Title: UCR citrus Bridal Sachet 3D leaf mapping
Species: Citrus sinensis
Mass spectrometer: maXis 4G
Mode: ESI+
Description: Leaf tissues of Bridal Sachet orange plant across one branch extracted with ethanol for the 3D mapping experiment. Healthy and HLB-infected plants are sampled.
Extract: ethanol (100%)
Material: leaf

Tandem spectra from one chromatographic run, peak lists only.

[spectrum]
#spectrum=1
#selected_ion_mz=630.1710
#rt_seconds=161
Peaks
630.1714   41, 611.1917   18, 483.1126   10, 476.1145   17, 465.1361   24, 449.1432   18, 395.0641   19, 377.0483   9, 359.0443   13, 345.0939   10
331.1001   7, 325.0794   7, 304.0896   27, 303.0865   100, 301.0739   7, 195.0238   9, 153.0153   17, 137.0613   8

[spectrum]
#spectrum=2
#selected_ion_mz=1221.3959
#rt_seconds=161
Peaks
612.1985   7, 611.1962   26, 609.1860   5, 466.1430   5, 465.1381   14, 463.1234   4, 450.1500   4, 449.1427   20, 431.1311   9, 413.1317   4
369.0975   5, 345.0947   5, 304.0894   13, 303.0859   100, 301.0702   8, 195.0280   8, 177.0539   7, 153.0191   4

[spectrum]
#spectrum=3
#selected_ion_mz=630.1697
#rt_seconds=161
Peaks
630.1672   44, 612.1965   5, 611.1943   19, 477.1154   7, 476.1140   41, 466.1416   15, 465.1375   24, 450.1448   7, 449.1438   19, 431.1301   12
377.0472   4, 304.0880   15, 303.0856   100, 177.0540   7, 153.0163   12, 147.0635   10, 129.0562   6, 85.0272   6

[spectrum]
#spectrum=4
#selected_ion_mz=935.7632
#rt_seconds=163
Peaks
685.1643   24, 668.1620   26, 667.1619   60, 630.6718   26, 630.1720   32, 609.1842   38, 465.1371   13, 463.1212   26, 450.1508   14, 395.0592   30
377.0542   41, 359.0403   15, 304.0887   13, 303.0808   100, 302.0723   21, 301.0698   40, 286.0504   20, 153.0171   37

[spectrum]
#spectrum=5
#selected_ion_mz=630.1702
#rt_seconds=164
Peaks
630.1677   49, 611.1949   11, 477.1152   8, 476.1129   47, 465.1384   28, 449.1443   24, 377.0537   13, 331.1041   6, 304.0903   17, 303.0853   100
301.0666   11, 281.0664   5, 263.0527   6, 195.0282   7, 177.0534   17, 153.0184   19, 147.0625   6, 129.0522   7

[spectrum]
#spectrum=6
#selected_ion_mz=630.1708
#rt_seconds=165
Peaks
630.1691   49, 612.1954   6, 611.2002   16, 521.0933   6, 476.1141   36, 465.1367   29, 450.1488   8, 449.1438   30, 431.1304   9, 395.0665   8
377.0496   7, 375.0362   6, 304.0871   16, 303.0854   100, 301.0703   9, 177.0522   14, 153.0181   19, 129.0526   10

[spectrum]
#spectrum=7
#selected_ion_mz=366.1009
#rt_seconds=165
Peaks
343.0859   42, 334.0814   38, 325.0760   100, 303.0832   82, 302.0782   10, 301.0675   17, 261.0535   27, 238.0294   14, 237.0291   14, 219.0109   25
207.0603   15, 203.0237   18, 177.0536   42, 171.0008   13, 161.0122   24, 154.0192   19, 153.0158   40, 149.0565   12

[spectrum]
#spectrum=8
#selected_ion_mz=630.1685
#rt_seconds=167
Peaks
630.1691   19, 503.0856   7, 476.1121   20, 466.1530   6, 465.1373   14, 450.1481   6, 449.1472   10, 431.1437   8, 377.0510   17, 345.0964   8
341.0272   8, 304.0831   17, 303.0873   100, 301.0692   15, 177.0535   19, 153.0169   23, 147.0640   15, 129.0527   14

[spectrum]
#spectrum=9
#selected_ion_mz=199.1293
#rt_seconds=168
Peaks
199.1279   100, 169.1227   6, 158.9550   11, 135.1143   5, 129.9505   5, 128.9500   6

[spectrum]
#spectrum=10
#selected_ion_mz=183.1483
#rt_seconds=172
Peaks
183.1507   100, 177.9834   12, 177.0564   10, 163.1091   9, 161.9723   10, 160.9798   9, 160.0028   10, 159.9678   42, 159.0608   10, 157.1432   8
157.1035   8, 156.1373   94, 153.0611   11, 153.0172   9, 141.9555   28, 88.9327   10, 85.0599   17, 83.0500   10

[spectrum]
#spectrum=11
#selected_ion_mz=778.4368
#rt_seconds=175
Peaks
778.4399   100, 761.4029   10, 751.4266   7, 662.3806   5, 639.3453   7, 636.3510   6, 592.3447   7, 500.1607   6, 499.2440   6, 351.2071   6
326.1592   6, 306.1952   9, 291.0397   5, 209.0885   6, 202.0507   9, 193.1204   9, 177.0526   9, 167.0735   6

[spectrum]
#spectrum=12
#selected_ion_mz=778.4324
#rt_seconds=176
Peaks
778.4315   100, 750.4175   7, 709.4016   8, 690.3537   7, 564.9807   7, 493.2822   8, 492.2672   8, 481.2345   8, 406.1573   7, 334.1927   10
308.0143   7, 297.0981   13, 249.1432   7, 237.1334   13, 207.0636   10, 194.1277   12, 160.0928   7, 99.0400   7

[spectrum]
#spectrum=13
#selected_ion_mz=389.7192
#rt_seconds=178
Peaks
389.7228   100, 376.2264   17, 375.7441   17, 370.0733   12, 367.1225   13, 367.0831   11, 340.7027   10, 340.2119   23, 291.0697   24, 253.1288   12
227.1629   9, 218.0484   9, 203.0321   8, 189.0864   12, 177.0505   12, 173.0638   13, 159.0822   9, 137.0578   11

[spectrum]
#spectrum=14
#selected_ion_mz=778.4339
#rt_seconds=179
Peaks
778.4313   100, 751.4482   2, 750.4366   2, 733.4185   2, 691.3740   3, 592.3408   2, 549.2861   2, 539.3074   2, 492.2785   2, 410.2073   2
334.1840   5, 306.1932   4, 298.1583   3, 237.1322   3, 177.1369   2, 177.0562   3, 169.0949   2, 159.0926   3

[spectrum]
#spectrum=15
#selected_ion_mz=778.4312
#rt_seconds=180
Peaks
778.4369   100, 774.3817   9, 762.4050   9, 702.1684   7, 479.1670   8, 397.0786   7, 377.0388   9, 345.0989   7, 339.2029   7, 317.0542   7
306.9998   8, 298.1660   16, 286.0497   7, 253.0903   12, 180.0287   13, 177.0580   7, 151.0820   7, 148.0525   7

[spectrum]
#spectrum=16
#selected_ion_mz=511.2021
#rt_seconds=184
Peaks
495.1817   32, 494.1791   47, 460.6871   12, 451.1626   16, 383.6888   13, 349.1696   12, 337.0509   21, 215.0247   13, 213.0402   21, 207.0636   28
179.0044   16, 177.0545   100, 167.1085   11, 145.0470   13, 145.0211   16, 127.0368   19, 109.1024   20, 109.0309   32

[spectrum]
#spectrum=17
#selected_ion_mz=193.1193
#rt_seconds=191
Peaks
193.1173   100, 191.1761   5, 189.0700   7, 184.0669   14, 178.0516   7, 177.1606   6, 177.0503   9, 176.0182   5, 175.9868   5, 171.0209   8
166.9434   5, 166.0374   5, 149.0944   7, 135.1210   8, 131.0861   5, 105.9325   6, 97.1042   10, 83.0487   7

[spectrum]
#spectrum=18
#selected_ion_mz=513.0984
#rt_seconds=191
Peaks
513.1031   100, 511.1464   10, 407.0897   10, 370.0882   10, 337.0502   30, 297.0669   9, 286.1227   9, 267.0971   12, 263.0695   9, 244.1022   10
215.0165   11, 179.0596   11, 178.0618   12, 177.0569   15, 177.0348   18, 162.9687   10, 117.0346   10, 105.0313   9

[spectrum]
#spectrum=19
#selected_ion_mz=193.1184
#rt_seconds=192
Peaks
193.1172   100, 188.0126   4, 182.1639   6, 177.0485   6, 175.1172   4, 162.0351   4, 158.0508   8, 154.9630   6, 149.0234   6, 145.0281   7
142.0452   9, 125.0954   8, 121.0627   5, 109.0968   9, 106.0304   9

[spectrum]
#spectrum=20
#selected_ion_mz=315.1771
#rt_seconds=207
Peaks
315.1762   100, 307.0499   8, 287.0347   21, 267.1772   11, 263.0100   7, 255.0237   7, 207.0286   9, 165.0189   9, 150.0571   12, 105.0392   16
85.0602   7

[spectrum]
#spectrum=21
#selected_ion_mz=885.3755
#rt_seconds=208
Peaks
885.3822   100, 822.3325   8, 701.3183   6, 580.2684   6, 362.1041   8, 331.1411   6, 330.1421   13, 297.1017   7, 287.1131   6, 284.1419   8
276.0994   7, 260.1022   19, 217.1315   6, 216.0619   11, 215.1186   7, 157.0959   20, 146.0609   10, 134.0567   6

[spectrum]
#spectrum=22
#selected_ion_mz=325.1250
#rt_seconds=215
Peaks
325.1242   100, 315.1526   9, 303.1038   6, 300.1399   10, 281.1487   7, 263.0946   6, 255.0638   5, 251.1814   6, 219.0173   6, 208.1199   6
204.1257   5, 184.1072   7, 177.0590   6, 175.1364   5, 167.0991   5, 148.0595   7, 132.1022   7, 95.0833   10

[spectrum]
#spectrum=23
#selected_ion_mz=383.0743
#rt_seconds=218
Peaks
368.2811   18, 368.1711   8, 367.2660   100, 350.1084   7, 310.9733   7, 303.1364   12, 275.0418   7, 186.9516   5, 175.1255   7, 118.1010   12
117.0860   17, 114.0543   9, 106.0359   20, 105.0319   35

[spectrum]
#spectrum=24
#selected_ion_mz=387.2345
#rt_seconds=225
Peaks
387.2341   100, 385.2018   6, 325.0987   7, 316.0558   8, 311.0763   5, 285.0624   6, 269.1429   5, 239.1296   6, 208.0696   6, 177.0603   12
166.0656   4

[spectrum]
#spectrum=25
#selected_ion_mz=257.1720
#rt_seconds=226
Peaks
257.1718   100, 255.1553   17, 253.1979   4, 251.0183   4, 250.1000   5, 244.9868   3, 239.0779   4, 198.0153   4, 197.1045   6, 196.1004   3
191.0400   3, 177.0499   8, 167.0477   4, 150.0648   4, 143.0939   3, 123.1162   4, 99.9851   3, 85.0641   3

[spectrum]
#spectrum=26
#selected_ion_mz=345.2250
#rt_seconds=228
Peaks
345.2240   100, 343.2113   11, 343.0990   2, 323.0302   2, 320.3816   2, 300.1595   2, 300.0532   2, 297.0678   2, 293.0433   2, 291.1783   2
285.1927   2, 268.9657   2, 228.0938   3, 208.9866   4, 207.0662   4, 202.0972   4, 191.0880   2, 146.0437   3

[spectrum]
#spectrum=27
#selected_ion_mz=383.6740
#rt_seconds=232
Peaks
383.6736   100, 374.6700   15, 374.2405   7, 368.6737   12, 365.6605   8, 326.1588   8, 314.1073   6, 307.1062   7, 269.1382   6, 240.1242   8
217.1138   9, 212.1115   7, 209.0331   6, 193.1116   6, 175.0614   6, 172.0562   6, 168.0621   6, 136.0799   10

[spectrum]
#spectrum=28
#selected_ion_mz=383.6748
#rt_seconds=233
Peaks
383.6745   100, 382.0631   4, 375.6803   7, 374.6688   24, 369.6721   4, 369.1978   3, 354.6728   3, 321.1481   4, 318.6591   4, 255.0690   3
254.1168   4, 245.1159   4, 232.0020   3, 230.0989   5, 201.0937   3, 177.0591   4, 130.0695   3, 107.0429   4

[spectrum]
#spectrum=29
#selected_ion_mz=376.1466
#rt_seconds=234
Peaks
376.1466   100, 362.1486   5, 327.0830   4, 324.0421   4, 321.1258   4, 321.0917   3, 312.1198   8, 305.0826   4, 298.1118   5, 297.1201   5
291.0986   3, 284.0629   4, 235.0817   3, 186.0666   4, 185.0883   5, 170.0645   4, 170.0353   3, 130.0649   23

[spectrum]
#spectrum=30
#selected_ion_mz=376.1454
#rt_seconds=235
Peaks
376.1481   100, 362.1497   8, 333.3219   3, 325.1156   6, 318.1165   4, 312.1168   4, 268.0918   3, 232.0647   5, 220.0033   4, 218.0893   4
193.0513   3, 184.0649   4, 180.0315   3, 170.0608   12, 166.1564   4, 135.0724   3, 130.0647   16, 128.1037   3

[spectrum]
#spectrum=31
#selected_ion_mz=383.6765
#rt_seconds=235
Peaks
383.6762   100, 374.6684   56, 369.6689   18, 366.1152   11, 361.1601   12, 338.0759   10, 313.1010   10, 298.1177   11, 296.0568   10, 278.1224   10
274.1212   12, 215.1488   12, 213.0532   12, 207.0601   12, 184.0155   10, 170.0594   14, 161.0667   11, 130.0588   9

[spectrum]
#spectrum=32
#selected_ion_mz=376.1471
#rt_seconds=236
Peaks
376.1486   100, 362.1541   6, 360.3138   4, 324.0583   4, 321.1247   4, 318.1108   4, 312.1258   5, 309.9753   5, 305.0839   4, 287.1161   4
265.0984   5, 241.0869   4, 227.0881   5, 222.0622   4, 185.9916   4, 131.0005   4, 130.0658   22, 126.0521   4

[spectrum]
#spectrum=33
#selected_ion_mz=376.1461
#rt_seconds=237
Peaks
376.1421   100, 367.1447   8, 363.1482   13, 333.7057   12, 320.1039   7, 271.1216   10, 268.9303   7, 249.0425   9, 225.2731   11, 221.0612   10
202.0105   7, 177.1012   7, 171.0599   8, 165.1059   11, 131.0665   16, 130.1035   10, 130.0629   43, 119.0047   12

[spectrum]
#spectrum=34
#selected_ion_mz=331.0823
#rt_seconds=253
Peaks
331.0814   100, 329.1917   2, 317.0581   5, 317.0267   2, 316.0571   35, 315.0544   2, 301.0315   4, 299.0463   2, 289.0670   2, 273.0375   4
259.1076   3, 245.0290   2, 240.0782   2, 231.0639   2, 216.0557   2, 186.0065   2, 149.0587   5, 114.1002   2

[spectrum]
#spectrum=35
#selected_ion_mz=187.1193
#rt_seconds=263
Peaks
181.9526   46, 178.0134   54, 176.9862   46, 173.0801   47, 171.1035   35, 169.1647   63, 167.0936   47, 163.0611   58, 161.0191   75, 159.9630   37
158.9994   67, 149.0115   100, 145.1057   39, 109.0609   56, 104.0306   63, 99.0798   42, 79.0556   30

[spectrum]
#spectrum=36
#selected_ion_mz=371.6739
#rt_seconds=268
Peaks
371.6740   100, 362.6800   8, 358.1014   17, 345.0824   8, 344.0862   21, 343.0789   89, 340.6586   15, 335.6646   8, 328.0600   13, 327.0448   10
326.6544   12, 315.0832   8, 299.0526   8, 298.1468   8, 289.1022   8, 205.0976   8, 181.0612   8, 163.0709   9

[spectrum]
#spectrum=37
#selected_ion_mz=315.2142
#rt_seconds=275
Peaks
315.2138   100, 313.1160   3, 295.2061   7, 210.9190   8, 192.9086   4, 155.9481   8, 149.0542   7, 148.8977   5, 137.1316   6, 130.1544   7

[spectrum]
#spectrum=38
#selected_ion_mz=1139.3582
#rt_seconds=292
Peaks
768.2333   7, 767.2332   20, 397.1137   4, 396.1123   18, 395.1097   100, 380.0873   4, 365.0611   8

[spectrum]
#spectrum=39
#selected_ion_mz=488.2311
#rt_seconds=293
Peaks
471.2001   100, 454.3116   19, 453.1971   17, 431.0095   13, 427.2065   24, 425.1912   63, 413.0320   12, 409.2065   13, 387.0899   16, 375.1572   18
310.1144   12, 282.1825   14, 281.1634   18, 213.0936   14, 175.0741   11, 162.0600   14, 155.0849   11, 149.0611   11

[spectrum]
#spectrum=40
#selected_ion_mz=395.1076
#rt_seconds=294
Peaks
395.1045   100, 391.0457   11, 380.0760   14, 369.9944   6, 365.0722   14, 347.0238   13, 315.0144   10, 302.1802   12, 296.1818   12, 266.9242   7
220.8797   12

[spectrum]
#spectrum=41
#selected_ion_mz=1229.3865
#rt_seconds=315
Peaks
828.2557   5, 827.2488   16, 427.1261   3, 426.1222   19, 425.1187   100, 411.0964   2, 410.0962   7, 396.0762   4, 395.0703   19

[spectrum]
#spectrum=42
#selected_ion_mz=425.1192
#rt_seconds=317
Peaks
425.1222   100, 423.1685   3, 412.1083   3, 411.1103   3, 410.1221   5, 410.0957   4, 396.0734   7, 395.0724   45, 391.2138   3, 386.0939   4
349.0031   2, 343.0920   2, 333.2420   3, 333.1683   3, 328.0831   2, 325.0380   5, 193.1223   3, 145.0980   3

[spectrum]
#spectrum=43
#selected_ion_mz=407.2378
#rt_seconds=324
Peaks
407.2373   100, 405.2272   11, 389.1408   12, 377.0272   7, 374.0283   6, 365.1286   6, 350.9656   9, 331.1649   7, 317.0385   6, 303.0776   5
303.0530   6, 297.0999   8, 257.1590   4, 233.0838   8, 199.1231   9

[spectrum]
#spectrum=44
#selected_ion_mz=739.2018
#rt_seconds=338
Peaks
737.2398   4, 686.5701   5, 680.6665   3, 622.6445   3, 533.1312   3, 506.5661   3, 451.0854   4, 384.1047   6, 382.0989   27, 381.2589   5
381.0948   100, 380.2541   18, 379.2433   29, 377.2626   4, 374.1324   4, 346.7014   4, 176.9485   3, 171.0294   4

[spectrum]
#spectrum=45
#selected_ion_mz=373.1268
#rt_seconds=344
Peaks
373.1296   100, 359.1165   14, 359.0809   7, 358.1042   21, 358.0511   7, 345.0642   7, 344.0804   20, 343.0816   62, 343.0497   6, 328.0536   15
324.1145   6, 299.0527   6, 296.9775   8, 283.0587   7, 227.0662   10, 215.0722   9, 211.0221   14, 133.0831   6

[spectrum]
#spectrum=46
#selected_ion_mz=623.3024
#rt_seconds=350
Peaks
621.4166   58, 620.3971   5, 605.3555   5, 604.8919   4, 603.4003   4, 596.4996   6, 492.9017   4, 359.1131   4, 348.9897   3, 325.1212   5
324.1518   19, 323.1459   100, 323.0806   4, 301.1667   4, 253.1462   4, 233.1973   4, 181.0836   4, 151.0688   4

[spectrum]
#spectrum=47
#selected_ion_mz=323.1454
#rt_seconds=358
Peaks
323.1448   100, 247.0642   3, 233.0296   3, 211.0160   3, 194.1571   3, 132.0938   3, 117.0887   3, 95.0146   5

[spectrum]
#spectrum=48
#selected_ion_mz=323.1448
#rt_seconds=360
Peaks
323.1466   100, 321.2034   4, 321.1703   13, 302.0978   5, 292.9155   3, 209.8891   4, 183.1024   3

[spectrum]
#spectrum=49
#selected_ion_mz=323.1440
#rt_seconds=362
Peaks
323.1484   100, 321.1495   8, 319.0673   9, 278.0380   10, 272.9012   7, 246.9773   6, 228.9657   8, 158.9011   14

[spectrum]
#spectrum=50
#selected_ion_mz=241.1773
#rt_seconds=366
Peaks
241.1760   58, 217.9668   9, 217.9282   10, 215.1285   10, 214.0734   9, 211.1273   9, 206.0712   9, 191.0216   13, 184.1380   9, 183.1338   26
178.0561   13, 174.0550   9, 169.0503   10, 148.0536   9, 142.0576   22, 139.0740   29, 110.0822   11, 81.0304   100

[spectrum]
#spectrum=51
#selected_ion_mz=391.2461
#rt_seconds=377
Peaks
391.2466   100, 389.2266   4, 389.1256   20, 372.6962   5, 356.0907   4, 344.0771   3, 343.9676   4, 336.1655   6, 332.1223   4, 332.0780   3
331.0842   8, 321.1691   5, 318.0162   3, 316.0598   3, 283.0674   3, 241.0055   4, 225.0396   4, 211.9441   5

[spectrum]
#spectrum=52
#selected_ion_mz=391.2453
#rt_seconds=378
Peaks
391.2461   100, 389.1216   19, 373.3188   2, 373.2324   3, 359.0785   3, 352.0770   3, 342.9439   3, 341.0476   2, 328.0956   2, 324.0706   2
315.1631   2, 314.0819   2, 309.1168   4, 285.0692   2, 215.0662   2, 210.8573   2, 162.1299   2, 159.1241   2

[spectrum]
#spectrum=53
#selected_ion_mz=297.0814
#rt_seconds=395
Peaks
295.1020   21, 283.0322   27, 282.0457   21, 281.0546   100, 277.2126   24, 233.0750   24, 226.0474   21, 225.0397   43, 225.0063   21, 210.9884   49
209.2108   24, 209.1354   31, 209.0106   23, 203.0013   30, 191.0029   23, 161.1291   24, 111.1337   40, 81.0695   32

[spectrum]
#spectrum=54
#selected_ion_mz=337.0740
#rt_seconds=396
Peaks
337.0763   100, 335.2363   7, 334.9694   10, 317.1039   11, 300.0747   10, 278.0660   12, 269.0952   13, 246.9785   10, 227.0635   11, 224.0515   9
204.0816   8, 105.0310   11

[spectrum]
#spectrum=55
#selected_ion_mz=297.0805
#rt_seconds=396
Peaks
295.1699   28, 295.1483   35, 284.0296   45, 283.9902   34, 283.0285   99, 281.0544   36, 278.2126   25, 277.1978   29, 266.9958   100, 261.1674   21
252.9932   27, 251.0326   67, 248.9833   24, 234.9744   20, 225.0419   79, 210.9917   24, 209.0089   54, 183.0971   27

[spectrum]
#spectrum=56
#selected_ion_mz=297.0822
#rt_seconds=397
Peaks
291.0583   83, 284.0409   56, 283.0319   81, 281.0423   64, 271.0382   72, 267.0034   58, 253.9778   100, 248.9612   50, 243.9973   72, 243.0383   67
232.9306   89, 227.0195   50, 223.0299   58, 217.0795   75, 210.9601   64, 189.0114   86, 149.0103   67, 139.1098   50

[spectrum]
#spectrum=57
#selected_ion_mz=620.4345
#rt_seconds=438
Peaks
620.4258   100, 603.4045   33, 600.7729   11, 587.3304   12, 527.4999   17, 516.1620   10, 375.2049   10, 310.8716   14, 285.9493   12, 255.1537   11
232.0874   10, 177.0920   11, 165.0926   14, 147.1004   11, 135.0824   13, 133.0848   13, 131.0676   13, 121.0587   11

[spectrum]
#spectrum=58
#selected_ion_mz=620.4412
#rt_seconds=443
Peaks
620.4348   100, 618.3955   7, 604.4258   12, 603.4056   31, 560.3608   4, 535.5920   10, 357.0553   5, 292.9581   4, 278.2011   6, 277.2021   6
241.1443   5, 225.0554   5, 177.1035   6, 167.1044   5, 145.0978   5, 129.0064   5, 121.0667   7, 119.0487   5

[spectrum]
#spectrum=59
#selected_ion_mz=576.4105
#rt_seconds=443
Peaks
576.4150   100, 561.3847   10, 560.3939   18, 559.3906   17, 527.0067   10, 447.2545   18, 356.0750   9, 346.0989   10, 277.2130   9, 219.0910   12
187.1511   9, 177.1132   9, 147.0793   10, 140.0396   11, 128.9535   9, 127.0411   14, 117.0911   9, 89.0579   10

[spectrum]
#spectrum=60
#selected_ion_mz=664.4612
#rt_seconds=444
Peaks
664.4675   100, 648.4249   15, 647.4261   14, 611.1913   10, 510.9890   11, 409.2277   11, 280.9892   10, 277.2129   19, 233.1732   14, 177.1128   16
171.0644   12, 165.0970   11, 162.0905   18, 147.0837   11, 133.0872   25, 121.0627   9, 89.0707   13, 89.0556   10

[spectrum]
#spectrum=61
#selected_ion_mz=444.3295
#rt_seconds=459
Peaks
444.3348   57, 428.3049   28, 427.3026   100, 316.1857   8, 315.1757   57, 277.2109   18, 277.1490   7, 233.1881   20, 232.1303   6, 199.1125   6
165.0879   16, 155.0653   6, 147.0798   10, 135.1144   7, 133.0819   26, 121.0638   25, 93.0562   5, 90.9730   7

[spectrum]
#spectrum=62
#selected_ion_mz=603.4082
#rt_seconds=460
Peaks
491.2787   34, 442.4891   23, 321.2463   42, 277.2177   32, 271.9477   25, 259.1995   19, 253.1010   22, 234.1968   20, 233.1890   68, 221.1256   30
209.1179   27, 178.0793   21, 177.1064   47, 165.0837   25, 133.0878   54, 117.0962   22, 99.0422   21, 89.0571   100

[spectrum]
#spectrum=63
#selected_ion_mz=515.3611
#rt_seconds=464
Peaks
515.3616   100, 471.2219   8, 453.2815   10, 421.2419   8, 404.2358   11, 403.2519   15, 321.2409   10, 277.2114   19, 277.1871   9, 255.9044   8
233.1923   13, 229.0710   10, 219.0219   12, 177.1082   7, 165.0912   8, 147.0772   9, 134.0867   20, 89.0404   11

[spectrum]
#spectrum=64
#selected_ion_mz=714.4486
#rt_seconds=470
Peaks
714.4446   100, 710.4922   6, 694.4694   3, 642.3630   3, 641.3655   4, 523.5500   3, 463.2565   6, 391.1968   3, 383.1077   3, 375.1935   4
300.0547   3, 243.1319   3, 216.0936   3, 199.0913   6, 185.0758   6, 127.0329   5, 121.0603   3, 89.0590   3

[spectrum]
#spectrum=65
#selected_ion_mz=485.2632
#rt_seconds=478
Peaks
485.2643   100, 481.2610   8, 475.1853   8, 471.3284   50, 433.2424   10, 359.2484   9, 359.2051   17, 337.2374   10, 278.2146   9, 277.2140   46
243.1493   10, 233.1885   40, 218.9885   8, 165.0918   24, 148.9987   14, 133.0852   34, 121.0642   12, 121.0481   9

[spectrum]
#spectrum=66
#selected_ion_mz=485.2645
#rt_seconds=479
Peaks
485.2623   100, 471.3292   78, 465.2776   12, 461.0699   11, 359.2009   25, 337.2701   15, 277.2165   33, 266.9236   10, 234.1993   13, 233.1897   43
165.0893   18, 153.0128   10, 149.0970   10, 148.9961   25, 147.0789   27, 133.0802   18, 121.0694   18, 89.0602   34

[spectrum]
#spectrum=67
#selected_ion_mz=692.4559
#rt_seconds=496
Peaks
692.4547   100, 613.0811   7, 521.0965   8, 406.1841   9, 308.3103   8, 304.2266   7, 278.2184   8, 277.2217   32, 259.2101   11, 234.1972   17
233.1938   16, 233.1606   9, 205.1102   9, 191.1001   6, 184.0672   7, 134.0779   14, 133.0774   6, 131.0522   7

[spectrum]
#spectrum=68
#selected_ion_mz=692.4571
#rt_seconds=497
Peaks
692.4510   100, 690.4140   6, 625.3744   8, 601.9579   7, 386.0231   6, 371.2214   7, 283.1653   7, 233.1853   8, 221.1334   14, 209.1158   6
173.0843   6, 165.0220   8, 147.0833   12, 121.0636   7, 90.0644   6, 88.0479   6, 81.0647   7, 81.0331   8

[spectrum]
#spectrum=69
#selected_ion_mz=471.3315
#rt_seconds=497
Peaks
471.3338   100, 467.2936   10, 433.2723   11, 411.2339   11, 409.0881   10, 408.7593   12, 359.2118   22, 359.1624   10, 299.1876   9, 286.1331   9
271.1544   8, 266.8774   8, 253.1428   9, 233.1819   27, 233.0707   10, 177.1110   36, 165.0891   10, 89.0588   22

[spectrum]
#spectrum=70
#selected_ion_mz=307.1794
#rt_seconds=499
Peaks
307.1830   100, 305.1624   10, 278.9652   3, 264.1161   8, 205.0299   6, 163.1433   4, 162.1363   14, 161.1255   35, 147.0481   9, 146.1093   6
131.0831   6, 130.0270   4, 120.0974   5, 105.0639   5

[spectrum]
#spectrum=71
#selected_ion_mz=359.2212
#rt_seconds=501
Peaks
359.2202   100, 334.8105   14, 324.2523   12, 313.1624   9, 298.0840   9, 281.9612   20, 227.1224   9, 221.9992   12, 219.9508   15, 161.1210   9
122.0694   22

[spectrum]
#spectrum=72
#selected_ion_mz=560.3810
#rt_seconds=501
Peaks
560.3764   100, 515.3406   4, 447.2664   8, 443.1834   5, 404.2360   4, 403.2213   7, 321.2364   8, 319.2308   4, 278.2227   7, 277.2154   11
233.1899   4, 191.1080   6, 177.1129   18, 165.0876   5, 147.0785   4, 133.0851   15, 121.0622   4, 107.0688   4

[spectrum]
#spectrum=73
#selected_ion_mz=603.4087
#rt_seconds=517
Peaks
603.4011   100, 554.1577   11, 403.2255   20, 369.0283   17, 300.1850   11, 278.2103   12, 277.2119   27, 233.1994   13, 210.1010   13, 178.1056   10
177.1029   11, 133.0872   65, 132.0748   11, 130.9899   10, 130.0733   14, 127.0103   14, 121.0640   14, 89.0582   24

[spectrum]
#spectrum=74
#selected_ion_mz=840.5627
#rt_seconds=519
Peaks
840.5655   100, 824.5453   13, 583.2686   12, 580.7034   13, 515.7536   12, 455.7816   25, 419.2170   18, 329.2078   15, 277.2000   20, 255.1640   15
233.1804   16, 216.8780   13, 150.0672   17, 133.0866   43, 117.0857   13, 114.0752   14, 98.9834   12, 89.0585   25
